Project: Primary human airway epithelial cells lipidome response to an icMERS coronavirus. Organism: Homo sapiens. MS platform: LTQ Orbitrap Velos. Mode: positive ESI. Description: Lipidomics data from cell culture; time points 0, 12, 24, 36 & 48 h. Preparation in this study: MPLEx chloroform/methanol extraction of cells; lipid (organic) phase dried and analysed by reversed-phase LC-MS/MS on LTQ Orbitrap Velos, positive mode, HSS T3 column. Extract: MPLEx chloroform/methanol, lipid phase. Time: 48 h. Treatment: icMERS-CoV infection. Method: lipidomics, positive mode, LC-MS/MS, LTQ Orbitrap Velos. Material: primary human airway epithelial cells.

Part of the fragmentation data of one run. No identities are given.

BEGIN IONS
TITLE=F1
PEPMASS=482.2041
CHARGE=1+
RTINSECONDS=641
395.431 5
424.383 9
447.340 6
463.424 11
464.372 36
465.276 100
466.061 5
END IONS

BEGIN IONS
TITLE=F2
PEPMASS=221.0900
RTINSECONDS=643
99.072 9
117.058 32
129.038 6
135.086 14
143.128 16
147.117 9
149.184 5
151.046 14
163.021 12
165.060 27
175.205 13
177.172 15
179.149 12
193.145 22
203.201 100
204.047 5
END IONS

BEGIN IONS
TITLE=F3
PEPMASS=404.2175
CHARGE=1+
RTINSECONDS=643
105.033 8
178.122 4
292.200 18
302.184 13
320.195 6
376.257 100
END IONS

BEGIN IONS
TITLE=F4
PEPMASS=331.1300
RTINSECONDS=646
174.997 56
181.023 5
211.105 6
227.211 7
231.106 33
253.071 4
275.097 100
275.731 7
313.239 26
314.259 5
END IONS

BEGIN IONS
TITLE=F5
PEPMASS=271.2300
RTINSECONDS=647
152.988 4
171.150 4
187.103 4
195.157 11
197.155 9
199.059 5
201.224 6
211.140 15
215.058 20
225.093 15
227.157 8
229.184 6
235.194 21
239.219 5
243.133 15
253.141 100
254.158 17
END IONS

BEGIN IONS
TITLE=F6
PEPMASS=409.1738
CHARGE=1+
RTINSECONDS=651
289.210 5
306.337 5
331.175 32
349.250 13
351.275 8
353.342 5
363.332 9
364.331 5
373.294 10
374.390 5
377.165 58
390.241 32
391.280 100
392.270 51
END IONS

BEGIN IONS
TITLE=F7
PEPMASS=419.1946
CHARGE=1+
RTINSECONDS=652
117.099 11
127.008 8
149.093 5
193.119 5
211.253 5
213.156 6
221.063 15
245.157 24
249.300 7
263.212 4
265.254 5
269.232 5
275.113 18
285.125 5
293.142 13
297.283 34
299.272 7
301.150 56
345.236 9
355.254 6
359.302 14
361.259 8
363.224 11
371.255 5
373.395 7
374.321 6
375.291 7
383.338 11
384.348 9
387.004 10
388.123 7
391.241 10
400.343 4
401.270 100
402.240 33
END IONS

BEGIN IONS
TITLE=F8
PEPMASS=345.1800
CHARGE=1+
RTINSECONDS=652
105.037 37
106.044 24
107.099 9
203.135 7
207.081 17
221.107 7
222.212 17
223.096 48
224.076 50
225.104 78
226.234 9
241.240 6
242.208 9
275.270 5
285.220 7
287.215 7
289.224 8
299.269 4
309.313 5
327.191 100
328.319 4
END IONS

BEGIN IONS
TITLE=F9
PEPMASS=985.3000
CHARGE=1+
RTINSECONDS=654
409.260 100
410.162 9
599.290 13
605.780 4
887.537 4
925.047 8
941.514 27
942.438 8
949.750 6
967.635 18
END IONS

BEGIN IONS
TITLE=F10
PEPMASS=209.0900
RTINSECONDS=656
115.125 49
123.133 5
125.099 8
131.011 68
149.084 6
153.129 13
163.142 16
165.143 9
167.150 11
181.205 57
191.161 100
END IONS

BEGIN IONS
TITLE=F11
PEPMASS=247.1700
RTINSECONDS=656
135.050 8
143.151 4
149.072 12
163.089 7
169.119 7
173.135 6
175.081 10
177.139 9
187.130 7
189.151 27
191.084 67
201.213 7
203.149 7
205.123 4
219.116 26
229.133 100
END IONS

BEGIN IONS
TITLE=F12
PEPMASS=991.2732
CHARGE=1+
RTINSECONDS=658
210.100 21
251.925 14
298.358 12
415.339 61
537.038 19
543.405 19
551.401 10
553.237 14
606.641 22
643.224 15
651.325 11
658.646 40
661.140 21
679.734 19
702.856 45
703.549 30
706.340 14
713.663 39
721.331 41
727.126 14
790.634 13
803.639 27
821.631 25
859.493 10
860.837 36
863.644 11
871.560 29
878.736 24
904.761 16
905.810 27
925.578 34
931.778 26
933.949 45
953.683 30
956.411 16
973.413 100
END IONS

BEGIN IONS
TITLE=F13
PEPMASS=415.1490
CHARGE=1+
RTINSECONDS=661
119.074 23
141.970 8
143.014 9
156.005 15
247.031 16
261.084 15
279.118 100
293.130 8
295.102 7
397.281 26
END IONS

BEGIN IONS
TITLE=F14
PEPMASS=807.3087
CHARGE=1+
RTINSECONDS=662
415.328 21
418.657 6
419.332 8
465.410 6
472.243 7
473.461 7
482.288 9
495.296 7
517.454 6
523.510 6
525.388 6
533.430 9
549.318 8
615.560 7
620.424 6
621.581 15
622.744 26
633.494 5
670.762 6
692.451 6
702.690 7
705.665 11
708.040 6
709.504 6
713.527 5
719.313 9
720.601 49
728.342 7
731.582 11
747.454 14
749.643 18
763.612 8
769.581 13
771.430 7
789.621 100
799.543 8
END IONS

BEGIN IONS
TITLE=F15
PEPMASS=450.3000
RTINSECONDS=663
95.893 6
255.204 7
259.987 9
308.194 100
366.939 8
374.242 48
392.251 89
398.449 8
END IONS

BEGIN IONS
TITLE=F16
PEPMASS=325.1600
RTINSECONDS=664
105.051 18
205.093 100
205.757 8
219.153 9
221.122 29
247.103 6
307.201 24
END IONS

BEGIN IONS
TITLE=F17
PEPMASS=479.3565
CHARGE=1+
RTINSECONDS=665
102.127 23
103.130 10
161.035 13
163.051 40
165.065 7
179.045 26
193.061 52
306.027 4
308.194 47
321.050 4
367.069 7
374.241 24
377.229 6
392.251 79
392.908 4
395.242 11
423.130 100
447.166 11
END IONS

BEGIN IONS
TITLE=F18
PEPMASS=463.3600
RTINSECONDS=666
275.006 15
351.037 19
376.257 15
407.099 100
463.359 5
END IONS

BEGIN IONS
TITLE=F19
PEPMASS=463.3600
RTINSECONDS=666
376.274 13
407.143 100
445.271 5
446.171 14
END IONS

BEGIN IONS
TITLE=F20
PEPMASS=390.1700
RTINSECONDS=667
223.161 6
288.273 6
289.155 11
306.214 100
307.269 16
325.217 14
329.249 5
333.285 6
334.227 14
345.286 5
355.294 4
362.288 6
371.166 5
372.239 84
373.237 13
END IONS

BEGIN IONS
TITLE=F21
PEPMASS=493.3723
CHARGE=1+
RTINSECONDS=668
102.096 81
118.115 6
380.230 8
381.329 7
392.251 100
393.147 7
433.347 8
435.307 11
447.239 4
457.259 7
463.212 5
475.337 30
476.405 16
END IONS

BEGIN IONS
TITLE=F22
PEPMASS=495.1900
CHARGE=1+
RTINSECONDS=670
369.158 14
439.149 100
439.753 4
477.317 5
END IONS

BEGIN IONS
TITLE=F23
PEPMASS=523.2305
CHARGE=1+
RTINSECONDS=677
132.095 28
393.316 21
421.324 100
422.109 6
436.433 5
439.276 4
463.490 5
465.268 69
487.222 5
505.255 55
506.193 13
END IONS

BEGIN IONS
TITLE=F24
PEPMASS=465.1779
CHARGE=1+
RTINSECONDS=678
387.202 63
392.256 77
409.140 27
433.180 100
447.313 4
448.240 4
END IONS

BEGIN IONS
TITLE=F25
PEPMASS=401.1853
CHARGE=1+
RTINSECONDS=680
143.059 6
247.109 32
249.090 5
253.212 4
263.110 8
265.081 23
281.180 16
341.284 6
345.212 5
355.315 8
357.209 7
365.287 17
366.283 4
369.223 7
373.156 6
383.245 100
384.278 14
END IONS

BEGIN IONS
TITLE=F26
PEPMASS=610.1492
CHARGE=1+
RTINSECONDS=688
149.022 9
149.044 44
167.054 12
191.033 47
193.048 44
209.043 6
221.083 48
225.042 7
237.074 54
239.093 29
266.997 12
281.049 26
285.008 87
299.060 45
344.974 14
355.068 93
359.074 5
383.074 41
385.090 39
400.982 21
415.034 8
418.993 15
429.116 80
531.089 10
593.125 100
END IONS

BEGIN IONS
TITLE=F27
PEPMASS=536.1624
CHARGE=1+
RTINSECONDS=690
149.044 49
167.054 15
221.083 11
223.062 11
239.094 7
281.050 61
299.060 100
326.963 5
341.016 9
344.974 19
359.026 15
415.034 47
END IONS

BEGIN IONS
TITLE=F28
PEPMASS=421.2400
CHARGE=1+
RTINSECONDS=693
319.186 100
337.171 17
367.352 7
368.361 6
375.248 7
376.286 38
403.291 4
404.251 6
END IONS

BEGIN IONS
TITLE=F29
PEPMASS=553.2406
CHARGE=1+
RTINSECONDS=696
144.076 7
162.189 5
392.327 45
477.203 4
479.435 5
493.385 32
495.198 100
535.348 61
536.327 17
END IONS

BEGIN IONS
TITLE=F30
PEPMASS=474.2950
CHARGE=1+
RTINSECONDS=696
105.033 26
107.093 6
130.892 7
137.969 8
140.143 74
142.833 7
165.191 7
191.992 7
330.076 7
331.129 100
335.253 19
339.154 13
342.992 6
343.023 6
361.270 13
362.265 37
387.192 19
409.492 7
436.729 7
END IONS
